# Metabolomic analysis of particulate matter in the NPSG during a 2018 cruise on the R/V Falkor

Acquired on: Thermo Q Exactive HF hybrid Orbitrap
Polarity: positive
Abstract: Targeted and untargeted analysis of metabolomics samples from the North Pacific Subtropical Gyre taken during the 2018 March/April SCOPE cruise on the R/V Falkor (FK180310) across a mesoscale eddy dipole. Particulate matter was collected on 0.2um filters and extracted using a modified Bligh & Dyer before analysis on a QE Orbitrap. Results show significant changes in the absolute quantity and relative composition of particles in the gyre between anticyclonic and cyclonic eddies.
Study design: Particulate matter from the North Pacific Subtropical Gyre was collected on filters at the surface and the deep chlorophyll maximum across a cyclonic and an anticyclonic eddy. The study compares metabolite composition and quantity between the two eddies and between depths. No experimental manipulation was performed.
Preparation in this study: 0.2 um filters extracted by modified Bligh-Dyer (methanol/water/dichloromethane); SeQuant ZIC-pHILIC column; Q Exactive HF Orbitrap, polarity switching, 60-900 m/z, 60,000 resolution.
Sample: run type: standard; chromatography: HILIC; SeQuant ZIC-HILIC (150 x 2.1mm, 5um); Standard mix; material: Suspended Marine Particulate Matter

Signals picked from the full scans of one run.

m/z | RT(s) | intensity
320.207 | 1179 | 4.6e4
289.000 | 1188 | 4.1e4
182.024 | 1200 | 1.5e5
233.980 | 1201 | 9.9e4
167.050 | 1201 | 6.0e4
127.076 | 1201 | 5.9e4
112.087 | 1201 | 4.3e4
143.011 | 1202 | 8.7e4
183.032 | 1203 | 6.1e4
98.991 | 1203 | 5.8e4
124.087 | 1205 | 1.8e5
98.072 | 1205 | 1.2e5
307.956 | 1206 | 4.9e4
102.029 | 1209 | 4.5e4
112.087 | 1212 | 5.0e4
103.087 | 1213 | 6.5e4
140.082 | 1213 | 6.5e4
98.991 | 1213 | 6.2e4
74.033 | 1219 | 4.1e4
98.991 | 1221 | 9.0e4
253.965 | 1223 | 9.4e4
238.988 | 1224 | 1.6e5
127.075 | 1224 | 6.0e4
303.959 | 1225 | 7.4e4
140.082 | 1226 | 5.9e4
240.986 | 1227 | 5.2e4
239.985 | 1229 | 1.6e5
222.024 | 1229 | 5.8e4
127.075 | 1230 | 5.4e4
226.936 | 1230 | 4.3e4
122.970 | 1231 | 7.2e4
269.974 | 1231 | 4.2e4
142.048 | 1232 | 6.6e4
221.023 | 1234 | 2.5e5
114.559 | 1234 | 2.3e5
165.030 | 1234 | 5.3e4
218.955 | 1234 | 4.5e4
62.982 | 1236 | 2.3e5
284.927 | 1236 | 4.6e4
112.087 | 1237 | 5.8e4
289.958 | 1238 | 4.5e4
127.075 | 1240 | 5.3e4
123.112 | 1240 | 4.3e4
161.999 | 1240 | 4.2e4
304.922 | 1240 | 4.1e4
112.087 | 1241 | 4.5e4
115.059 | 1241 | 4.3e4
144.031 | 1243 | 4.4e4
71.030 | 1243 | 4.1e4
416.979 | 1244 | 4.5e4
123.964 | 1246 | 7.3e4
214.971 | 1246 | 8.0e4
98.991 | 1249 | 9.3e4
92.037 | 1250 | 2.3e5
183.035 | 1250 | 5.2e4
118.986 | 1251 | 4.7e4
104.908 | 1253 | 7.1e4
140.082 | 1253 | 5.4e4
102.034 | 1254 | 2.9e5
101.985 | 1254 | 9.0e4
199.181 | 1254 | 5.2e4
439.995 | 1254 | 4.2e4
178.023 | 1259 | 5.2e4
74.531 | 1259 | 5.0e4
124.087 | 1260 | 1.8e5
183.032 | 1260 | 5.2e4
276.144 | 1260 | 4.5e4
103.087 | 1261 | 9.6e4
127.075 | 1263 | 5.7e4
121.966 | 1266 | 1.8e5
124.004 | 1267 | 2.5e5
132.966 | 1267 | 1.8e5
183.994 | 1267 | 4.4e4
83.018 | 1268 | 1.1e5
145.934 | 1273 | 6.0e4
127.076 | 1274 | 6.7e4
120.033 | 1276 | 1.2e5
212.938 | 1276 | 6.6e4
159.016 | 1278 | 2.9e5
134.999 | 1278 | 1.8e5
83.039 | 1278 | 8.3e4
196.961 | 1278 | 5.4e4
116.989 | 1279 | 1.4e5
91.543 | 1279 | 1.0e5
114.956 | 1280 | 1.7e5
98.991 | 1280 | 7.7e4
130.933 | 1280 | 7.7e4
136.996 | 1280 | 5.2e4
136.000 | 1280 | 4.8e4
118.986 | 1280 | 4.2e4
140.082 | 1281 | 6.2e4
116.002 | 1282 | 2.8e5
101.028 | 1285 | 1.2e5
99.532 | 1285 | 8.0e4
183.032 | 1285 | 4.6e4
176.026 | 1286 | 1.7e5
98.991 | 1286 | 9.8e4
225.984 | 1286 | 6.5e4
152.047 | 1286 | 5.4e4
60.056 | 1288 | 5.9e4
223.987 | 1289 | 2.5e5
64.016 | 1289 | 2.3e5
195.974 | 1289 | 2.3e5
179.997 | 1289 | 1.9e5
198.008 | 1289 | 1.8e5
98.991 | 1289 | 1.4e5
222.953 | 1289 | 1.3e5
267.977 | 1289 | 1.1e5
154.948 | 1289 | 1.1e5
165.063 | 1289 | 1.1e5
165.012 | 1289 | 8.9e4
196.974 | 1289 | 8.3e4
223.021 | 1289 | 7.1e4
136.950 | 1289 | 6.2e4
289.958 | 1289 | 4.7e4
200.005 | 1289 | 4.5e4
244.935 | 1290 | 2.4e5
80.980 | 1290 | 1.9e5
162.929 | 1290 | 1.9e5
236.953 | 1290 | 1.8e5
226.937 | 1290 | 1.8e5
178.963 | 1290 | 1.6e5
284.927 | 1290 | 1.5e5
220.920 | 1290 | 1.3e5
302.925 | 1290 | 1.3e5
218.955 | 1290 | 1.0e5
238.951 | 1290 | 8.2e4
204.942 | 1290 | 5.3e4
90.526 | 1291 | 2.5e5
83.536 | 1291 | 2.3e5
94.066 | 1291 | 2.1e5
190.109 | 1291 | 2.0e5
204.124 | 1291 | 1.6e5
104.084 | 1291 | 1.5e5
98.097 | 1291 | 1.3e5
